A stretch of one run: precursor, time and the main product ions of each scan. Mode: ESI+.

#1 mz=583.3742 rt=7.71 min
89.0595:34 133.0836:31 221.1403:21 311.2942:251 312.2976:62 572.3831:29 572.8858:33 580.8923:49 581.3988:50 583.3744:999

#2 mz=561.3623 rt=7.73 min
89.0599:37 133.0849:50 177.1109:31 311.2934:226 312.2981:57 550.3736:23 558.4005:27 558.8810:35 559.3929:33 561.3613:999

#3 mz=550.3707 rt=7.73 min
89.0591:183 133.0846:238 177.1107:276 210.1155:55 309.2792:94 311.2941:999 312.2983:260 327.1958:75 547.3591:117 550.3748:87

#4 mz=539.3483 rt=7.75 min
133.0844:68 221.1407:17 232.1319:42 247.2398:19 311.2936:331 312.2997:94 313.3000:21 536.8648:36 537.3785:79 539.3474:999

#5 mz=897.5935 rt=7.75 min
133.0862:21 227.2015:28 309.2823:40 311.2952:57 893.5697:60 893.6329:45 894.5772:27 895.0905:22 895.6332:338 897.5928:999

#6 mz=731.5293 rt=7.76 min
89.0599:40 133.0877:27 215.1265:29 309.2777:50 311.2917:58 727.9527:97 728.4656:58 728.9645:38 729.4715:70 731.5283:999

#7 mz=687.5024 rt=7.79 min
117.0906:52 175.1329:29 215.1260:66 244.1633:27 309.2776:34 311.2963:45 683.9273:51 684.4304:38 685.4559:101 687.5026:999

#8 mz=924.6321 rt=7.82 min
227.2000:128 228.2020:20 311.2941:32 312.2934:16 313.3004:14 639.3561:17 921.6171:16 922.0204:26 922.6503:14 924.6313:999

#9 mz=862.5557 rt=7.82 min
89.0598:88 133.0869:116 311.2953:407 312.2975:350 313.2964:74 858.6224:74 859.5356:89 860.0767:184 860.5782:203 862.5558:999

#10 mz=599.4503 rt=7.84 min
177.1162:14 227.2006:26 228.2041:14 309.2737:20 311.2935:17 596.4424:19 596.8881:15 597.3915:147 597.7169:17 599.4487:999

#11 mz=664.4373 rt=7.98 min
177.1124:38 184.0717:30 309.2775:26 653.4493:38 653.9455:25 660.4752:53 661.4713:85 661.9607:164 662.4600:139 664.4363:999

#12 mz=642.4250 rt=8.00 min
89.0582:32 133.0864:54 177.1105:31 232.1290:16 309.2783:16 631.4335:30 631.9379:17 639.9470:107 640.4457:78 642.4240:999

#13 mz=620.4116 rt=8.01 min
269.9377:47 393.9702:99 413.9765:59 455.9888:48 477.9883:87 540.0074:177 558.0146:60 617.9343:97 618.4387:79 620.4109:999

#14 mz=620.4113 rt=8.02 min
393.9709:67 475.9931:66 477.9899:55 540.0056:174 558.0146:63 609.4172:75 609.9216:57 617.9337:127 618.4323:112 620.4116:999

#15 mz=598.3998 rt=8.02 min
89.0597:34 133.0863:32 177.1142:39 221.1403:15 254.1442:17 587.4062:45 587.9052:25 595.9183:71 596.4222:46 598.3972:999

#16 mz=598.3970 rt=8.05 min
89.0611:46 133.0914:24 177.1120:36 188.1046:26 210.1185:45 254.1416:31 587.4100:25 595.9186:98 596.4155:61 598.3986:999

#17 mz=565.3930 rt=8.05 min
89.0591:999 133.0847:788 166.0911:318 177.1126:419 188.1056:344 210.1158:642 232.1286:678 311.2944:733 562.5620:451 565.3874:370

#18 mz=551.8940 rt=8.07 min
89.0596:813 133.0851:696 177.1141:430 210.1146:385 254.1416:407 311.2944:553 417.2415:569 543.3782:999 543.8809:717 551.8963:973

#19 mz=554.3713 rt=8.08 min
89.0586:22 133.0859:31 177.1113:30 417.2355:30 543.3751:34 543.8808:39 551.3904:55 551.8923:26 552.3955:63 554.3715:999

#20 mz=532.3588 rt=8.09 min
89.0588:42 133.0852:30 166.0898:17 177.1133:28 232.1321:19 395.2318:22 521.3644:28 521.8691:25 530.3833:19 532.3585:999

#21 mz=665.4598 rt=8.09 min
184.0766:36 309.2786:34 311.2939:52 409.2203:32 477.3549:44 505.3479:45 661.9116:34 662.4246:35 663.4620:129 665.4584:999

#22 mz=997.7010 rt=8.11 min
89.0605:13 133.0838:6 309.2762:12 993.6638:19 993.7430:39 994.6613:10 994.7614:23 995.6364:17 995.7475:7 997.7025:999

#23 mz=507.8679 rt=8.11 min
89.0615:541 133.0861:838 177.1123:692 210.1194:427 232.1333:525 254.1462:401 311.2979:489 373.2141:999 499.3553:838 499.8568:619

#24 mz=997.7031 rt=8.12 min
215.1241:17 241.1405:14 309.2809:17 993.6603:61 993.7534:53 994.6130:17 994.6800:66 994.7532:23 995.6802:35 997.7021:999

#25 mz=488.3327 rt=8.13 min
89.0588:41 117.0890:13 133.0851:25 177.1114:18 210.1168:17 351.1991:37 351.7019:14 477.3452:20 486.3312:13 488.3330:999

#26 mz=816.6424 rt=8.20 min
89.0585:484 133.0865:346 184.0723:659 309.2806:708 812.5432:284 813.0261:337 813.5300:396 814.5261:413 815.0231:364 816.6396:999

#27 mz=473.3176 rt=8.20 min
135.1144:104 249.0669:402 250.0699:113 305.1339:471 361.1937:999 362.1953:231 417.2562:571 418.2608:111 471.3246:93 473.3127:540

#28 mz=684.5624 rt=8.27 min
89.0569:312 133.0833:277 177.1055:189 227.1988:318 668.5374:158 680.9277:136 681.4930:345 682.4443:393 682.9414:500 684.5658:999

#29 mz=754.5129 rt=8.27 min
309.2767:346 310.2805:71 311.2942:67 751.4977:174 751.9728:101 752.0363:158 752.4832:134 752.5361:242 752.9832:118 754.5111:999

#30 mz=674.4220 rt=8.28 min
177.1122:36 227.2006:226 309.2805:76 657.3841:42 671.3862:77 671.4713:235 671.6625:51 671.9358:194 672.4455:254 674.4247:999
